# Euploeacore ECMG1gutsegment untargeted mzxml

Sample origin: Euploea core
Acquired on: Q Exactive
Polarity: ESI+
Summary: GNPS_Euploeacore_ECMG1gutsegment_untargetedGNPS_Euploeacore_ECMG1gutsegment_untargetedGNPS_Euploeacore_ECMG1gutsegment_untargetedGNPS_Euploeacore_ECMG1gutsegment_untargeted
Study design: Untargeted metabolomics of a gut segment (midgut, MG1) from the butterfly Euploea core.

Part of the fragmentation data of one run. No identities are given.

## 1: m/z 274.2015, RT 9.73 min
251.089 999
182.990 542
166.995 403
209.951 284
218.226 150
232.967 101
227.962 95
191.941 91
206.006 80
257.092 63
190.011 60
197.117 53
274.201 50
118.069 40
179.106 29
218.220 26
233.079 23
151.076 22
269.100 22

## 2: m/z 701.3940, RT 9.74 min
701.392 999
679.218 78
404.292 55
281.007 43
404.316 43
608.263 42
610.280 42
404.367 41
471.082 41
563.716 40
327.756 39
468.928 39
158.034 38
448.399 38
484.348 36
348.716 36
404.382 36
512.966 35
276.899 35
270.871 35
404.334 35
125.075 33
390.787 33
207.898 32
73.927 32

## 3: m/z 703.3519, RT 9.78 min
703.351 999
215.148 414
215.155 157
525.303 89
304.377 46
184.073 36
387.161 35
75.906 34
75.960 31
523.288 30
537.987 30
75.966 29
280.734 27
405.443 26
156.073 26
176.200 25
547.706 25
333.267 25
191.921 25
82.999 25
91.056 24
138.030 24
162.186 23
220.961 23
532.639 22
94.047 21

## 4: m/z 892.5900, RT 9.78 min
892.589 999
875.562 114
97.065 73
405.703 44
714.152 40
86.938 39
304.367 39
803.841 36
619.516 36
329.217 35
388.065 35
754.302 35
91.021 34
617.185 34
124.936 34
537.266 34
305.674 33
82.871 33
323.711 33
294.809 32
294.114 32
97.853 31
298.197 31

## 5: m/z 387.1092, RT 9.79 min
210.149 999
337.212 368
228.159 295
242.175 275
369.238 245
355.222 104
227.175 89
100.112 59
259.202 56
245.186 44
128.071 24
209.165 23
182.154 22

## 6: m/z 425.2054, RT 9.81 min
425.206 999
215.837 211
407.185 85
215.844 82
220.935 30
393.170 29
406.128 26
326.054 25
406.144 24
406.185 21
297.157 21
406.113 20
288.922 20
233.833 19
236.989 18
91.002 18
413.219 18
339.349 18
125.155 17
277.774 17
373.145 17
75.905 16
86.017 16
107.967 16
201.054 15
323.794 15
73.091 15
203.166 15

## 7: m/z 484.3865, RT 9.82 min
215.068 999
453.343 828
215.074 315
435.333 201
467.006 95
184.073 87
405.431 86
405.446 85
466.214 76
75.956 71
405.416 68
224.943 60
72.941 57
104.868 56
82.000 55
257.010 55
62.998 53
154.849 52
74.078 48

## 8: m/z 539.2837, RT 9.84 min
539.283 999
215.228 508
215.221 444
215.213 67
361.235 66
404.303 48
390.952 47
428.232 47
404.382 47
404.321 47
91.956 46
353.158 44
125.076 44
296.102 43
143.139 43
498.604 42
96.112 42
276.128 41
265.170 41
50.934 40
473.989 40
68.993 40
169.837 39
259.131 38
321.012 38
404.277 36
75.015 35

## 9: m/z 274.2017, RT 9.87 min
251.089 999
182.990 657
166.995 467
209.951 395
257.092 146
191.941 117
227.962 87
206.006 85
232.967 74
229.097 69
274.201 68
197.117 62
190.011 50
211.133 28
233.076 26
232.928 25
227.938 22
269.099 22
118.069 22
256.242 22
117.895 22
214.086 22
250.952 21
239.128 21
264.940 21
239.164 20

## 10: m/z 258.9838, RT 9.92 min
217.957 999
194.941 604
212.951 525
235.967 329
258.983 169
229.118 102
200.092 90
245.138 51
100.112 50
211.108 39
149.132 27
176.930 26
209.165 24
227.175 23

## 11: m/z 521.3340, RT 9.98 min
521.331 999
304.378 73
70.066 64
449.430 51
83.038 49
379.922 46
439.488 46
338.323 45
146.015 44
489.266 44
328.142 43
419.783 42
203.143 41
121.929 41
237.289 41
157.052 39

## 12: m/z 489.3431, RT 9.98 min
489.341 999
348.217 644
216.203 629
330.206 119
216.197 112
366.227 100
187.148 61
405.660 60
405.691 58
82.973 53
284.200 52
468.094 48
320.026 45
405.676 45
166.869 44
62.910 44
71.927 44
351.069 43
465.891 43
165.149 43
475.005 42
435.174 42
82.899 41
211.928 41
336.892 41
90.982 40
91.055 40
402.437 40
